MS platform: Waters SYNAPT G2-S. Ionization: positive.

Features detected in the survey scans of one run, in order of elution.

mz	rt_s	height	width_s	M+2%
309.8624	1085	4.7e2	48	-
395.7956	1085	3.4e2	31	-
295.8692	1085	3.3e2	77	-
392.8230	1085	3.2e2	41	-
364.8231	1085	2.4e2	48	-
687.1661	1085	2.4e2	33	-
635.1356	1085	2.2e2	39	-
368.8266	1085	1.6e2	33	-
373.8118	1085	1.5e2	28	-
318.8581	1088	5.7e2	67	-
375.8450	1088	3.4e2	69	-
379.8281	1088	3.4e2	39	-
441.7923	1088	3.0e2	71	-
377.8501	1088	2.4e2	28	-
502.2574	1088	2.4e2	59	-
434.7760	1088	2.0e2	36	-
352.8302	1088	1.8e2	44	-
497.1131	1088	1.7e2	44	-
308.8678	1093	4.0e2	87	-
464.2767	1093	3.9e2	28	-
195.9138	1093	2.4e2	51	-
412.8038	1093	2.2e2	39	-
130.0499	1093	1.8e2	20	-
275.8893	1093	1.7e2	28	-
567.7536	1093	1.5e2	20	-
577.2429	1096	3.8e2	39	-
400.8037	1096	3.8e2	36	-
336.8615	1096	3.0e2	56	-
555.2501	1096	2.6e2	20	-
297.8355	1096	2.4e2	39	-
304.8928	1096	2.4e2	44	-
368.8438	1096	2.3e2	48	-
425.7991	1096	2.2e2	67	-
387.8301	1096	1.1e2	35	-
285.8813	1100	4.6e2	80	-
447.8113	1100	3.7e2	133	-
697.2438	1100	3.5e2	60	-
430.9123	1100	3.4e2	67	-
262.8624	1100	3.4e2	75	-
462.7735	1100	3.0e2	33	-
354.8689	1100	3.0e2	200	-
313.8851	1100	2.9e2	36	-
397.8318	1100	2.8e2	44	-
552.7562	1100	2.6e2	35	-
427.7644	1100	2.4e2	20	-
438.8304	1100	2.0e2	33	-
408.8226	1104	3.2e2	23	-
317.8182	1104	2.9e2	72	-
370.0496	1104	2.8e2	20	-
574.2226	1104	2.4e2	35	-
539.2896	1104	2.4e2	44	-
438.8241	1104	2.1e2	56	-
434.7427	1104	2.0e2	33	-
394.7926	1104	2.0e2	16	-
572.2139	1104	2.0e2	16	-
291.8634	1104	1.7e2	31	-
489.7376	1104	1.6e2	36	-
402.7742	1104	1.5e2	41	-
441.7604	1104	1.3e2	28	-
357.8454	1108	4.2e2	21	-
328.8849	1108	2.1e2	59	-
296.9088	1108	1.9e2	28	-
289.8553	1108	1.8e2	41	-
370.8764	1108	1.3e2	24	-
385.8405	1112	1.0e3	92	-
498.2862	1112	2.9e2	24	-
341.8346	1112	2.2e2	28	-
509.7462	1112	2.1e2	16	-
425.7917	1112	2.0e2	24	-
381.0803	1112	1.9e2	28	-
457.7738	1112	1.8e2	48	-
340.8059	1112	1.7e2	44	-
286.9206	1112	1.6e2	33	-
415.8024	1112	1.3e2	28	-
279.8620	1116	6.3e2	28	-
467.7838	1116	2.6e2	44	-
464.0812	1116	2.5e2	64	-
467.7953	1116	2.5e2	52	-
309.8563	1116	2.5e2	36	-
319.8537	1116	2.4e2	52	-
400.7910	1116	1.7e2	39	-
367.8368	1121	6.6e2	114	-
555.2525	1121	3.4e2	52	-
195.9114	1121	2.8e2	36	-
282.9019	1121	2.0e2	20	-
477.7790	1124	4.1e2	16	-
484.1146	1124	3.9e2	31	-
386.8376	1124	2.3e2	35	-
320.8584	1124	2.2e2	39	-
359.8385	1124	2.0e2	62	-
289.8598	1124	1.8e2	28	-
419.7774	1127	3.2e2	48	-
347.8437	1127	3.2e2	84	-
297.8348	1127	2.4e2	23	-
387.8058	1127	2.3e2	44	-
554.7368	1127	2.2e2	31	-
464.2665	1127	1.9e2	28	-
404.8065	1127	1.9e2	39	-
403.8085	1132	2.3e2	31	-
524.7463	1132	1.9e2	15	-
468.8229	1132	1.4e2	33	-
362.9237	1136	5.5e2	44	-
335.8586	1136	4.1e2	56	-
269.9100	1136	3.8e2	16	-
397.7930	1136	3.4e2	69	-
397.8031	1136	3.1e2	39	-
492.7751	1136	2.7e2	56	-
453.7855	1136	2.5e2	58	-
398.8358	1136	2.4e2	44	-
551.1983	1136	1.8e2	23	-
407.8204	1140	7.0e2	238	-
311.8356	1140	5.9e2	107	-
347.8159	1140	4.9e2	80	-
350.8926	1140	4.8e2	74	-
561.2703	1140	4.0e2	20	-
424.7910	1140	3.3e2	70	-
411.7978	1140	2.6e2	36	-
457.7667	1140	2.5e2	146	-
411.7582	1140	2.3e2	75	-
449.7771	1140	2.2e2	24	-
309.9386	1140	2.0e2	36	-
664.1714	1144	4.5e2	24	-
296.9084	1144	3.2e2	28	-
318.8629	1144	2.7e2	64	-
270.9768	1144	2.3e2	87	-
424.8985	1144	2.3e2	94	-
413.8442	1144	2.2e2	28	-
497.7829	1144	2.0e2	48	-
457.8000	1144	1.4e2	28	-
214.9182	1148	2.8e2	44	-
356.8037	1148	2.1e2	56	-
448.7711	1148	1.8e2	36	-
410.7939	1148	1.7e2	63	-
696.2424	1152	4.4e2	23	-
337.8626	1152	3.3e2	31	-
280.8674	1152	2.8e2	38	-
305.8669	1152	2.4e2	39	-
409.8173	1152	2.3e2	135	-
400.7988	1152	1.9e2	33	-
469.7604	1152	1.6e2	28	-
466.7485	1152	1.1e2	33	-
365.1039	1155	8.3e2	166	-
308.8632	1155	3.4e2	23	-
407.7861	1155	3.0e2	82	-
308.8763	1155	2.8e2	20	-
371.8292	1155	2.4e2	33	-
547.7307	1155	2.1e2	44	-
297.8324	1155	2.0e2	20	-
387.8344	1155	1.9e2	48	-
496.3427	1155	1.8e2	31	-
408.8489	1155	1.8e2	30	-
367.8022	1155	1.5e2	30	-
401.7995	1160	4.5e2	56	-
368.8360	1160	4.2e2	55	-
418.8786	1160	3.1e2	82	-
385.7992	1160	2.3e2	115	-
479.7411	1160	1.6e2	43	-
402.8067	1163	3.8e2	188	-
471.7584	1163	3.2e2	48	-
224.9089	1163	2.8e2	44	-
370.8403	1163	2.6e2	40	-
397.8328	1163	2.5e2	90	-
389.8227	1163	2.3e2	38	-
325.8570	1163	1.9e2	59	-
427.7637	1163	1.5e2	30	-
357.8425	1168	6.4e2	86	-
520.2655	1168	3.4e2	106	-
456.7589	1168	2.5e2	38	-
291.8533	1168	2.5e2	23	-
386.8014	1168	1.5e2	55	-
464.2746	1168	1.5e2	27	-
502.7641	1168	1.4e2	35	-
380.8221	1172	2.7e2	46	-
399.8053	1174	4.7e2	43	-
357.8364	1174	4.2e2	19	-
285.8863	1174	4.1e2	27	-
376.8544	1174	4.0e2	86	-
262.8602	1174	4.0e2	66	-
337.8582	1174	3.5e2	27	-
340.8452	1174	3.3e2	43	-
375.8528	1174	3.3e2	35	-
332.9491	1174	2.9e2	35	-
419.7834	1174	2.6e2	27	-
339.8380	1174	2.4e2	23	-
292.8954	1179	7.8e2	23	-
439.7931	1179	4.9e2	69	-
463.2702	1179	3.0e2	30	-
314.8726	1179	3.0e2	31	-
387.8401	1179	2.2e2	33	-
365.1090	1182	4.7e2	31	-
313.8845	1182	3.7e2	35	-
302.0780	1182	3.4e2	58	-
477.7760	1182	2.6e2	52	-
531.7587	1182	2.5e2	66	-
377.8537	1182	2.4e2	71	-
284.8747	1182	1.5e2	36	-
315.8515	1182	1.4e2	55	-
296.9024	1187	4.4e2	55	-
552.7509	1187	4.1e2	24	-
375.8142	1187	3.2e2	46	-
